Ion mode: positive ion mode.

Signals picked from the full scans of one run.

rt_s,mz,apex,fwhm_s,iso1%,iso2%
156,994.104,7.9e3,2,-,-
156,621.828,7.7e3,1,-,-
156,924.876,7.4e3,2,-,-
156,924.474,6.8e3,2,-,-
156,670.779,6.7e3,2,-,-
156,456.233,6.7e3,2,48,-
156,642.477,6.6e3,2,-,-
156,594.313,6.2e3,3,-,-
156,452.730,6.2e3,3,31,-
156,925.080,5.6e3,2,-,-
156,578.054,5.5e3,2,-,-
156,642.623,5.4e3,2,-,-
156,695.077,5.2e3,2,-,-
156,594.567,5.2e3,2,-,-
156,993.102,5.1e3,2,-,-
156,791.743,4.8e3,2,64,-
157,448.193,1.8e4,2,71,-
157,207.149,1.1e4,2,-,-
157,715.640,8.2e3,3,-,-
157,671.062,8.2e3,3,-,-
157,671.780,6.4e3,2,65,-
157,679.503,6.4e3,3,-,-
157,782.406,6.3e3,2,108,-
157,671.210,5.9e3,2,-,-
157,516.290,5.5e3,2,-,-
157,594.184,5.0e3,2,70,-
157,403.893,8.6e3,2,-,-
157,392.187,5.6e3,2,41,-
157,605.329,9.7e3,2,55,-
157,373.217,5.1e3,2,37,-
157,608.312,4.7e3,3,53,-
158,383.897,1.3e4,2,64,-
158,442.588,8.0e3,2,69,-
158,745.412,7.6e3,2,44,-
158,456.850,6.4e3,2,-,-
158,574.500,5.2e3,2,-,-
158,575.843,5.0e3,2,46,-
158,118.065,4.8e3,3,-,-
158,279.092,7.4e3,9,-,-
158,310.201,7.4e3,2,-,-
158,677.639,7.2e3,2,-,-
158,677.492,6.8e3,3,-,-
158,733.844,6.4e3,2,56,-
158,790.243,5.1e3,2,48,-
158,592.939,5.0e3,2,-,-
159,483.938,7.5e3,2,90,-
159,725.397,7.2e3,2,88,-
159,363.205,6.6e3,2,-,-
159,363.455,6.4e3,2,-,-
159,677.351,5.8e3,2,-,-
159,246.170,1.2e4,3,-,-
159,190.089,4.9e3,2,-,-
159,257.975,4.8e3,5,-,-
160,388.253,5.2e4,2,13,-
160,371.228,2.7e4,2,15,-
160,350.114,1.4e4,2,-,-
160,593.906,1.3e4,2,-,-
160,594.107,1.1e4,2,-,-
160,593.707,8.2e3,2,-,-
160,272.936,6.4e3,3,-,-
160,325.192,3.0e4,2,19,-
160,519.767,7.8e3,2,53,-
160,272.933,6.9e3,3,-,-
160,409.181,5.7e3,1,-,-
160,666.843,5.9e3,2,93,-
160,706.085,4.9e3,3,-,-
161,687.320,1.1e4,2,64,-
161,667.094,6.6e3,2,48,-
161,699.357,6.5e3,2,-,-
161,118.123,5.0e3,3,-,-
161,417.704,1.8e4,2,25,-
161,272.186,1.2e4,2,-,-
161,537.615,7.8e3,2,75,-
161,377.146,7.7e3,2,-,-
161,617.361,2.7e4,2,27,-
161,417.453,2.2e4,2,41,-
161,556.265,1.5e4,2,73,-
161,814.914,1.2e4,2,85,-
161,215.128,9.3e3,2,-,-
161,328.160,7.0e3,2,-,-
161,672.349,5.5e3,2,71,-
162,291.145,4.2e4,2,14,-
162,147.091,1.2e4,4,12,-
162,279.096,7.3e3,2,-,-
162,246.170,5.4e3,2,-,-
162,777.887,4.4e4,2,54,-
162,541.286,2.5e4,2,53,-
162,787.616,6.3e3,2,-,-
162,830.600,5.2e3,2,-,-
162,758.973,5.7e4,2,-,-
162,759.174,4.5e4,2,-,-
162,758.771,4.3e4,2,-,-
162,777.637,2.7e4,2,143,-
162,759.374,2.5e4,2,-,-
162,948.462,2.5e4,2,13,-
162,948.214,2.3e4,2,92,-
162,758.572,1.9e4,2,70,-
162,948.961,1.4e4,2,-,-
162,766.563,1.2e4,3,-,-
162,766.361,9.4e3,3,20,-
162,947.959,8.8e3,2,-,-
162,787.370,7.5e3,2,48,-
162,766.962,6.1e3,2,-,-
162,957.948,5.4e3,2,-,-
162,330.203,5.1e3,2,-,-
162,830.402,5.0e3,3,-,-
162,957.699,4.8e3,2,98,-
162,257.979,4.7e3,2,-,-
163,766.766,9.8e3,3,-,-
163,437.866,5.3e3,2,61,-
163,583.703,5.2e3,2,-,-
163,749.119,5.1e3,2,128,-
163,486.588,4.9e3,2,66,-
163,516.306,8.8e3,3,61,-
163,749.375,7.3e3,2,46,-
163,573.309,6.1e3,2,60,-
164,491.937,1.1e4,3,83,-
164,511.761,8.3e3,3,31,-
164,511.506,7.5e3,2,71,-
164,578.803,6.1e3,2,68,-
164,491.931,1.3e4,3,67,-
164,622.802,7.7e3,2,71,-
164,272.936,7.0e3,3,-,-
164,394.875,1.2e4,2,-,-
164,395.214,7.9e3,2,-,-
165,282.171,2.8e4,2,-,-
165,478.240,1.7e4,2,54,-
165,478.489,1.6e4,2,-,-
165,254.115,1.4e4,2,-,-
165,413.882,1.3e4,2,63,-
165,447.564,1.0e4,2,74,-
165,620.319,4.9e3,2,63,-
165,538.529,1.4e4,2,78,-
165,637.311,7.2e3,2,117,-
165,400.585,6.8e3,2,66,-
165,431.234,5.8e3,2,-,-
165,456.684,5.4e3,2,-,-
165,538.785,1.9e4,2,-,-
165,415.253,1.6e4,2,19,-
165,278.119,1.5e4,2,-,-
165,300.199,9.8e3,2,40,-
166,599.389,2.4e4,2,33,-
166,263.141,1.5e4,2,-,-
166,343.539,9.3e3,2,60,-
166,525.869,9.4e3,2,-,-
166,526.071,7.7e3,3,-,-
166,257.979,4.8e3,4,-,-
166,343.129,9.2e3,2,-,-
166,525.664,5.8e3,2,-,-
166,231.907,5.5e3,16,-,-
167,416.199,8.7e3,2,57,-
167,793.435,6.4e3,2,37,-
167,544.630,6.0e3,2,80,-
167,356.685,5.5e3,2,-,-
167,248.223,2.3e4,2,-,-
167,442.927,1.8e4,2,71,-
167,663.887,7.3e3,2,73,-
167,420.765,5.0e3,2,39,-
168,272.933,7.2e3,3,-,-
168,462.256,1.4e4,2,-,-
168,609.298,6.7e3,3,-,-
168,472.776,5.2e3,2,62,-
168,501.289,1.1e4,2,54,-
168,530.756,4.8e3,2,77,-
169,433.982,1.3e4,2,50,-
169,434.232,1.3e4,2,-,-
169,429.481,6.9e3,2,42,-
169,429.729,5.6e3,3,-,-
169,578.305,2.5e4,2,98,-
169,521.782,6.9e3,2,63,-
169,469.258,4.8e3,2,-,-
170,481.261,4.2e4,2,18,-
170,498.944,1.2e4,2,68,-
170,459.280,8.7e3,2,-,-
170,499.286,8.6e3,3,47,-
170,747.908,5.1e3,2,76,-
171,307.483,8.3e3,2,-,-
171,231.907,6.0e3,7,-,-
172,434.193,7.4e3,2,-,-
172,565.604,4.5e4,2,98,-
172,554.265,8.5e3,2,76,-
172,594.613,7.8e3,2,99,-
172,433.947,7.6e3,2,-,-
172,578.253,5.7e3,2,92,-
172,500.195,5.2e3,1,41,-
172,469.752,2.9e4,2,-,-
172,469.501,2.6e4,2,55,-
172,785.389,1.4e4,3,96,-
172,625.660,1.1e4,2,110,-
172,501.605,7.6e3,2,78,-
172,403.193,7.2e3,3,-,-
172,470.249,6.6e3,3,-,-
173,393.955,2.5e4,2,-,-
173,402.686,1.7e4,2,-,-
173,402.941,1.6e4,2,-,-
173,785.395,1.6e4,1,85,-
173,536.580,1.4e4,2,90,-
173,475.246,1.2e4,2,-,-
173,537.247,6.3e3,3,-,-
173,394.201,5.4e3,3,-,-
